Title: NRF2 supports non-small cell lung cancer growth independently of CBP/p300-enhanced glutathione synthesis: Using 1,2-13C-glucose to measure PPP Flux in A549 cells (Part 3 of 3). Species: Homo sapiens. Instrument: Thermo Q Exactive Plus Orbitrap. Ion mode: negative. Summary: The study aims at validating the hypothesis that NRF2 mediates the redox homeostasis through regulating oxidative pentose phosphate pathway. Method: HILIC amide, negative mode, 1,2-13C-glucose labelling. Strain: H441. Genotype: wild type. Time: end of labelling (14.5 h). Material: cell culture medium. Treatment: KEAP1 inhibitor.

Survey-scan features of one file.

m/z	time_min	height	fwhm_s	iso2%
65.013	0.12	1.5e6	1	-
109.040	0.12	6.5e5	1	-
96.008	0.12	6.4e5	1	-
114.018	0.12	5.2e5	1	-
122.035	0.12	4.7e5	1	-
95.024	0.12	4.3e5	1	-
111.019	0.12	4.2e5	1	-
108.019	0.12	3.9e5	1	-
86.023	0.12	3.5e5	1	-
73.028	0.12	3.3e5	1	-
125.035	0.12	3.1e5	1	-
137.035	0.12	3.0e5	1	-
87.008	0.12	3.0e5	1	-
112.003	0.12	3.0e5	1	-
138.042	0.12	2.9e5	1	-
134.046	0.12	2.6e5	1	-
134.035	0.12	2.3e5	1	-
82.029	0.12	2.2e5	1	-
112.014	0.12	2.1e5	3	-
101.060	0.12	1.8e5	1	-
89.023	0.12	1.8e5	2	-
110.035	0.12	1.8e5	1	-
72.008	0.12	1.7e5	1	-
110.024	0.12	1.6e5	1	-
112.998	0.12	1.5e5	1	-
87.044	0.12	1.5e5	1	-
138.030	0.12	1.4e5	1	-
126.019	0.12	1.4e5	1	-
141.029	0.12	1.3e5	1	-
135.019	0.12	1.3e5	1	-
128.034	0.12	1.2e5	1	-
139.050	0.12	1.1e5	1	-
133.013	0.12	9.7e5	1	-
84.008	0.12	3.1e5	1	-
103.998	0.12	1.9e5	1	-
65.997	0.13	5.4e5	2	-
64.005	0.13	2.3e5	1	-
99.924	0.13	1.7e5	1	-
65.013	0.13	1.3e6	1	-
80.000	0.13	2.5e5	1	-
103.016	0.13	1.7e5	1	-
232.975	0.13	4.0e5	3	-
141.019	0.13	1.1e5	1	-
130.991	0.14	1.5e6	2	-
114.935	0.14	1.0e6	2	-
121.028	0.14	7.8e5	1	-
123.901	0.14	7.5e5	2	-
138.019	0.14	7.1e5	1	-
105.988	0.14	6.4e5	2	-
98.023	0.14	6.0e5	10	-
94.979	0.14	6.0e5	5	-
85.998	0.14	5.8e5	2	-
115.039	0.14	3.7e5	13	-
125.899	0.14	3.5e5	1	-
72.992	0.14	2.9e5	1	-
122.024	0.14	2.9e5	1	-
137.023	0.14	2.3e5	1	-
112.039	0.14	2.3e5	3	-
101.023	0.14	2.0e5	7	-
96.008	0.14	2.0e5	14	-
115.002	0.14	1.9e5	3	-
135.944	0.14	1.8e5	2	-
115.920	0.14	1.7e5	1	-
135.044	0.14	1.4e5	1	-
147.945	0.14	1.3e5	1	-
88.004	0.14	1.1e5	2	-
129.990	0.14	1.0e5	1	-
145.050	0.14	1.0e5	1	-
127.896	0.14	1.0e5	1	-
116.034	0.14	9.7e4	2	-
119.016	0.14	7.0e5	5	-
337.906	0.14	6.3e5	3	-
134.046	0.14	4.3e5	18	-
85.003	0.14	3.8e5	11	-
339.904	0.14	3.0e5	2	-
85.028	0.14	1.8e5	11	-
143.070	0.14	1.7e5	15	-
132.867	0.14	1.6e5	2	-
71.013	0.14	1.4e5	13	-
213.055	0.14	1.0e5	1	-
249.098	0.15	2.1e5	2	-
169.877	0.15	1.2e5	7	-
119.034	0.16	6.5e5	4	-
87.044	0.16	6.4e5	14	-
73.028	0.16	8.0e5	14	-
235.953	0.16	4.0e5	18	-
248.847	0.16	2.6e5	3	-
83.024	0.17	1.4e6	1	-
132.056	0.17	7.6e5	6	-
172.062	0.17	2.1e5	1	-
135.019	0.17	1.9e5	15	-
107.024	0.17	1.3e5	2	-
104.024	0.17	1.3e5	1	-
110.023	0.17	9.7e4	14	-
69.008	0.18	1.1e6	3	-
381.881	0.18	3.5e5	32	-
383.881	0.18	3.0e5	35	-
249.100	0.18	2.6e5	3	-
72.008	0.18	2.4e5	13	-
101.059	0.20	7.0e5	13	-
115.075	0.20	6.2e5	7	-
196.994	0.21	1.7e5	49	-
119.034	0.23	7.6e5	4	-
119.016	0.23	6.1e5	3	-
127.000	0.23	6.0e5	6	-
135.970	0.23	5.2e5	21	-
236.953	0.23	2.8e5	45	-
248.846	0.23	2.8e5	4	-
278.000	0.23	1.2e5	16	-
69.008	0.23	1.4e6	3	-
313.931	0.23	1.7e5	29	-
69.008	0.25	1.2e6	2	-
145.051	0.26	1.5e6	1	2
132.056	0.26	1.4e6	1	-
83.024	0.26	1.2e6	3	-
120.055	0.26	9.8e5	1	-
133.051	0.26	8.9e5	1	-
118.040	0.26	8.2e5	1	-
171.067	0.26	7.8e5	1	-
119.034	0.26	6.3e5	1	-
159.067	0.26	6.3e5	2	-
92.024	0.26	6.2e5	3	-
163.062	0.26	6.0e5	2	-
186.078	0.26	5.9e5	1	-
123.055	0.26	5.9e5	4	-
121.051	0.26	5.8e5	2	-
148.051	0.26	4.9e5	2	-
147.067	0.26	4.9e5	2	-
136.050	0.26	4.2e5	3	-
150.066	0.26	4.0e5	2	-
144.056	0.26	3.5e5	2	-
134.071	0.26	3.4e5	3	-
96.055	0.26	3.4e5	1	-
122.035	0.26	3.1e5	3	-
198.078	0.26	3.0e5	2	-
249.100	0.26	2.7e5	3	-
138.066	0.26	2.7e5	3	-
161.082	0.26	2.6e5	1	-
175.062	0.26	2.4e5	2	-
225.089	0.26	2.3e5	2	-
108.055	0.26	2.1e5	2	-
189.077	0.26	2.1e5	2	-
183.067	0.26	2.0e5	1	-
177.077	0.26	1.9e5	2	-
212.094	0.26	1.8e5	2	-
210.078	0.26	1.8e5	2	-
142.040	0.26	1.7e5	1	-
158.046	0.26	1.6e5	1	-
190.073	0.26	1.5e5	1	-
121.039	0.26	1.5e5	2	-
117.020	0.26	1.5e5	2	-
187.062	0.26	1.4e5	1	-
188.093	0.26	1.3e5	2	-
89.013	0.26	1.3e5	2	-
174.078	0.26	1.2e5	2	-
135.055	0.26	1.2e5	2	-
158.071	0.26	1.1e5	2	-
239.105	0.26	1.1e5	2	-
119.060	0.26	1.0e5	1	-
155.035	0.26	1.0e5	3	-
125.034	0.26	1.0e5	3	-
178.061	0.26	1.0e5	4	-
174.066	0.26	9.7e4	2	-
119.024	0.26	9.6e4	2	-
164.046	0.26	9.5e4	1	-
130.040	0.26	1.0e6	1	7
124.050	0.26	9.6e5	2	-
131.035	0.26	9.1e5	1	13
157.051	0.26	7.9e5	1	-
105.045	0.26	6.8e5	2	-
173.082	0.26	3.5e5	1	-
134.035	0.26	3.4e5	2	-
172.062	0.26	3.4e5	2	-
146.071	0.26	2.8e5	2	-
205.072	0.26	2.6e5	1	-
213.089	0.26	2.3e5	1	-
162.066	0.26	2.1e5	2	-
149.046	0.26	2.1e5	2	-
200.093	0.26	2.0e5	1	-
90.008	0.26	2.0e5	2	-
185.082	0.26	2.0e5	2	-
184.062	0.26	1.9e5	1	-
202.073	0.26	1.6e5	2	-
156.056	0.26	1.6e5	1	-
237.089	0.26	1.5e5	2	-
169.051	0.26	1.4e5	2	-
160.062	0.26	1.3e5	3	-
211.073	0.26	1.2e5	3	-
160.051	0.26	1.1e5	1	-
161.046	0.26	1.1e5	2	-
164.082	0.26	1.1e5	3	-
196.062	0.26	1.0e5	2	-
214.073	0.26	1.0e5	1	-
143.035	0.26	9.9e4	2	-
119.016	0.27	6.4e5	2	-
115.075	0.27	5.8e5	3	-
248.846	0.27	2.7e5	4	-
69.008	0.28	1.3e6	2	-
119.034	0.28	7.0e5	2	-
127.000	0.29	6.0e5	12	-
